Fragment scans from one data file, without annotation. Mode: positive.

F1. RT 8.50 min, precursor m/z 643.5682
643.568 100; 261.059 7; 109.101 15; 95.907 8; 95.085 13;
93.070 9; 85.101 10; 81.070 13; 71.086 13; 57.073 6;
57.070 12

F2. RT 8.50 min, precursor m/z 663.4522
607.387 49; 551.325 96; 495.265 100; 337.078 16; 146.982 14;
68.055 15

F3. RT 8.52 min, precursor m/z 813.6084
813.604 2; 629.554 12; 341.305 8; 186.078 20; 185.077 31;
184.073 100; 179.793 2; 91.983 2; 89.896 1; 86.096 2;
59.061 2

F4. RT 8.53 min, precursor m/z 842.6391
784.579 13; 731.603 3; 657.565 13; 532.551 3; 463.032 2;
426.785 2; 426.442 2; 365.768 2; 269.809 2; 184.073 100;
61.981 2

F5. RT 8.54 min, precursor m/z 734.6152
186.078 7; 185.077 11; 184.073 100; 86.096 2

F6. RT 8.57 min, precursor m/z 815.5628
784.705 7; 630.553 100; 527.847 6; 419.171 7; 342.308 30;
341.305 37; 307.241 6; 217.102 5; 186.078 10; 184.073 34;
59.050 5

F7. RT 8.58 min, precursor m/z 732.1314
185.077 4; 184.073 100; 86.096 2

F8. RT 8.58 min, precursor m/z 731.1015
184.073 100; 86.096 2

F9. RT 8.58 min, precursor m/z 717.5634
576.501 1; 185.078 4; 184.073 100; 86.096 1

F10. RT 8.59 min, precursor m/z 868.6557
848.651 5; 810.598 16; 542.066 4; 511.413 4; 491.688 5;
283.158 4; 211.215 4; 192.207 3; 184.073 100; 153.123 3

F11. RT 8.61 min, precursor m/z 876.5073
756.549 100; 702.243 8; 697.476 46; 573.483 60; 492.885 8;
465.375 8; 267.337 8; 146.982 49; 69.075 7

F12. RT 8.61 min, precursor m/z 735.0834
185.077 4; 184.073 100; 86.096 2

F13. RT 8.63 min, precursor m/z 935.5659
776.855 12; 753.491 12; 643.433 11; 561.682 11; 407.496 11;
398.409 10; 363.832 12; 341.188 12; 286.991 100; 112.875 10;
71.900 8

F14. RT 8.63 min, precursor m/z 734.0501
184.073 100; 86.096 2

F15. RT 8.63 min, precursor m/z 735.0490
185.077 5; 184.073 100; 86.096 2

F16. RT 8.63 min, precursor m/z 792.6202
734.570 5; 651.533 3; 608.560 3; 607.557 100; 606.554 20;
605.551 13; 352.285 2; 268.272 2; 266.256 3; 265.252 4;
184.073 61; 123.117 2; 111.117 2; 109.101 4; 97.101 5;
95.086 6; 85.101 3; 83.086 4; 81.070 4; 71.086 3;
69.070 2; 57.070 3

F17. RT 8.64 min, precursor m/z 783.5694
783.570 14; 724.499 11; 600.504 20; 599.500 3; 578.520 8;
304.787 1; 185.077 3; 184.073 100; 146.982 29; 86.096 11

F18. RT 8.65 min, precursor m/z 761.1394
185.077 5; 184.073 100; 86.096 2

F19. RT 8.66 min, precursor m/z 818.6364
760.586 11; 677.548 1; 633.571 4; 184.073 100

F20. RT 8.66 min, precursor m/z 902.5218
782.559 100; 723.494 39; 629.132 16; 599.496 36; 553.103 19;
458.676 19; 320.135 17; 146.982 26; 89.087 17; 62.909 14

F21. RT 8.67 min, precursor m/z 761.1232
185.077 5; 184.073 100; 86.096 2

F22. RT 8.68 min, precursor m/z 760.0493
184.073 100; 86.096 2

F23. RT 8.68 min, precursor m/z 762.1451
186.078 3; 185.077 16; 184.073 100; 86.096 2

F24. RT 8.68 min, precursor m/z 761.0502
185.077 3; 184.073 100; 86.096 2

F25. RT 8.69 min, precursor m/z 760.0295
184.073 100; 86.096 2

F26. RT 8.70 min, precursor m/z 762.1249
186.078 2; 185.077 16; 184.073 100; 86.096 2

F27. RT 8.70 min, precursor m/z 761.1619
185.077 5; 184.073 100; 86.096 2

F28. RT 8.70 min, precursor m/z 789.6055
605.551 100; 352.284 3; 341.304 2; 339.290 2; 267.268 3;
265.253 4; 186.078 3; 185.077 4; 184.073 13; 135.117 1;
123.117 2; 111.117 2; 109.101 3; 97.101 4; 95.086 4;
85.101 2; 83.086 3; 81.070 3; 71.086 3; 69.070 2;
67.054 2; 57.070 2

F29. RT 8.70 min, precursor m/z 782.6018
724.493 1; 723.625 1; 723.493 45; 600.503 3; 599.501 82;
577.519 30; 526.328 1; 467.254 3; 184.073 28; 146.982 100;
95.086 1; 86.096 32; 71.073 2

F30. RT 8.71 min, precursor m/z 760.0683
184.073 100; 86.096 2

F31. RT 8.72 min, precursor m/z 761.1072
185.077 4; 184.073 100; 86.096 2

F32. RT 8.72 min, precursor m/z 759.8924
184.073 100; 91.367 1

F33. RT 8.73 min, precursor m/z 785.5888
184.073 100; 86.096 2

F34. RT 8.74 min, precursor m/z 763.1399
186.078 14; 185.077 27; 184.073 100; 86.096 3

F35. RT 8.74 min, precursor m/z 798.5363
184.073 100; 162.956 3; 86.096 4

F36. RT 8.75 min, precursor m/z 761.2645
185.077 6; 184.073 100; 86.096 2

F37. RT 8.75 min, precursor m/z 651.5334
651.533 100; 617.455 26; 543.808 24; 341.155 22; 131.085 21;
81.070 23; 79.054 28; 67.957 22

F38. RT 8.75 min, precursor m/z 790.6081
606.554 5; 605.551 100; 352.285 4; 341.305 3; 339.290 2;
267.268 3; 265.252 5; 186.078 4; 185.077 4; 184.073 10;
123.117 2; 121.101 2; 111.117 2; 109.101 4; 97.101 4;
95.086 6; 85.101 3; 83.086 4; 81.070 4; 71.086 3;
69.070 2; 57.070 3

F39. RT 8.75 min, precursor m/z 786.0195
184.073 100; 86.096 2

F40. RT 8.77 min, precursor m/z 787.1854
185.077 5; 184.073 100; 86.096 3

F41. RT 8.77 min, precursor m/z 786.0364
184.073 100; 86.096 2

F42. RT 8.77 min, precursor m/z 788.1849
186.078 2; 185.077 16; 184.073 100; 86.096 2

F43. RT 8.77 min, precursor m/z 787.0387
185.077 4; 184.073 100; 86.096 2

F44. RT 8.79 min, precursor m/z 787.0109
185.077 2; 184.073 100; 86.096 2

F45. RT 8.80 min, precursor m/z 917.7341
786.594 6; 757.407 3; 657.585 7; 581.814 4; 472.776 3;
470.341 4; 453.990 4; 234.951 3; 184.073 100

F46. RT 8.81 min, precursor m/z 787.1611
185.077 4; 184.073 100; 86.097 2

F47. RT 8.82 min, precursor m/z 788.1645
186.078 2; 185.077 15; 184.073 100; 86.096 2

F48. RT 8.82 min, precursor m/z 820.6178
520.479 3; 503.879 3; 233.043 3; 203.819 3; 188.980 3;
188.216 3; 188.197 3; 185.077 3; 184.073 100

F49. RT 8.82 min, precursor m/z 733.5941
733.589 2; 185.077 10; 184.073 100; 86.097 1

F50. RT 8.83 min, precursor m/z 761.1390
185.077 5; 184.073 100; 86.096 2

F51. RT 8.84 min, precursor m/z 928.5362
808.584 100; 749.510 40; 625.518 56; 603.537 15; 453.772 6;
259.846 6; 210.773 5; 149.970 5; 149.169 5; 146.982 36;
86.096 9

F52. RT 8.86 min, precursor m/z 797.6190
755.615 1; 381.453 1; 374.441 1; 246.283 1; 185.077 8;
184.073 100; 100.945 1; 86.096 2; 79.039 1; 57.927 1

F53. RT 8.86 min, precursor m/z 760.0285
184.073 100; 86.096 2

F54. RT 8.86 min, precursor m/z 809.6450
750.513 13; 749.511 1; 626.519 22; 625.513 4; 604.537 6;
184.073 100; 146.982 27; 86.097 9

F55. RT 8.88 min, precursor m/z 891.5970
631.564 58; 522.143 11; 415.717 12; 341.310 9; 311.880 11;
306.696 9; 211.947 9; 209.200 9; 199.109 9; 184.074 100;
106.064 8; 74.911 7; 65.027 7

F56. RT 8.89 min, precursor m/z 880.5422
854.818 16; 782.562 100; 723.493 49; 599.497 24; 167.119 12;
146.982 28; 102.999 13; 69.011 11

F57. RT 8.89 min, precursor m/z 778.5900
593.551 9; 184.073 3; 164.940 2; 116.143 100; 113.965 2;
109.862 3; 74.097 2

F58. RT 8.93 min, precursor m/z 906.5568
749.505 100; 625.514 94; 324.324 81; 299.116 70; 231.165 64;
146.982 77; 141.154 74; 135.101 74; 110.027 67; 99.920 79;
86.097 71

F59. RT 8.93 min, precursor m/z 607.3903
551.324 69; 541.971 14; 495.269 100; 365.759 16

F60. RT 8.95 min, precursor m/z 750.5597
186.078 5; 185.077 12; 184.073 50; 88.112 100

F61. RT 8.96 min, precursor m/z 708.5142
663.453 36; 653.330 8; 607.392 100; 551.331 73; 520.738 11;
497.588 9; 495.266 40; 323.211 9; 318.161 7; 232.951 8;
153.846 8; 93.061 7; 77.020 7

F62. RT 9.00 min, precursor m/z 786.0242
184.073 100; 86.097 2

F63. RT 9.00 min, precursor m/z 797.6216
797.613 3; 656.554 3; 186.078 1; 185.077 7; 184.073 100;
86.097 2

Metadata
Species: Homo sapiens
MS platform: Thermo Q Exactive Orbitrap
Sample: extract: butanol-methanol 1:1; strain: 22Rv1; genotype: THEM6 knockout 2 (CRISPR); material: prostate cancer cells; condition: 22rv1_T6_KO2; chromatography: Reversed phase; Acquity CSH C18 (100 x 2.1mm, 1.7um)
Project: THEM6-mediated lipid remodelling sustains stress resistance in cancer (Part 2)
